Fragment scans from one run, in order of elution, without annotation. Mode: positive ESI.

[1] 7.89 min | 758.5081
top [above 60% of base peak]: 758.511 | high [25-60%]: 756.498,757.001 | mid [5-25%]: 447.294,591.483,592.498,618.520,753.923,754.922,755.051

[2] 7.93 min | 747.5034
top [above 60% of base peak]: 747.501 | high [25-60%]: 744.866,745.148,745.519 | mid [5-25%]: 744.697,745.702,745.841 | low [below 5%]: 505.334,590.874,607.397

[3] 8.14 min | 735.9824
top [above 60% of base peak]: 735.985 | high [25-60%]: 733.288,733.487 | mid [5-25%]: 504.815,549.349,732.708,732.878,733.072,733.693,733.984

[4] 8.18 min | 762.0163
top [above 60% of base peak]: 762.009 | mid [5-25%]: 745.085,760.499 | low [below 5%]: 395.253,707.476,737.489,744.895,745.317,745.502,758.269

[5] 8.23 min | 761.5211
top [above 60% of base peak]: 761.515 | mid [5-25%]: 547.359,732.691,736.315,744.902,745.095,757.479,758.002,758.256,759.886

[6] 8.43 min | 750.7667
top [above 60% of base peak]: 750.765 | mid [5-25%]: 736.101,736.295,736.695,747.211,747.494,747.693,747.910 | low [below 5%]: 748.122,748.715

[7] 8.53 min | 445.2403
top [above 60% of base peak]: 341.191,399.238,443.330 | high [25-60%]: 442.247

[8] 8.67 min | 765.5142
top [above 60% of base peak]: 765.516 | mid [5-25%]: 762.096,762.509,762.714 | low [below 5%]: 751.678,761.763,761.909,762.922,763.101,763.509

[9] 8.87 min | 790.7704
top [above 60% of base peak]: 790.776 | mid [5-25%]: 777.495,786.328 | low [below 5%]: 753.991,776.897,777.315,786.115,786.949,787.263,788.331

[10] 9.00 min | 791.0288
top [above 60% of base peak]: 791.029 | mid [5-25%]: 756.512,776.914,777.099,787.345 | low [below 5%]: 757.102,774.329,777.328,785.920,786.327

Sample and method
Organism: Streptomyces sp. QL37
Acquired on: microTOF LC
Preparation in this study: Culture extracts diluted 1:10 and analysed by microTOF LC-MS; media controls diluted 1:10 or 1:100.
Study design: Extracts of Streptomyces sp. QL37 wild type, lug gene mutants and strains with lug genes expressed from an ermE promoter were grown on MM and R5 media and analysed alongside media controls and a lugdunomycin standard. The design tests the role of lug genes in lugdunomycin production.
Medium: R5 medium
Genotype: overexpression of lugOIII under ermE promoter
Dataset: Streptomyces species QL37 standards
Tags: standards, pure compounds
MassIVE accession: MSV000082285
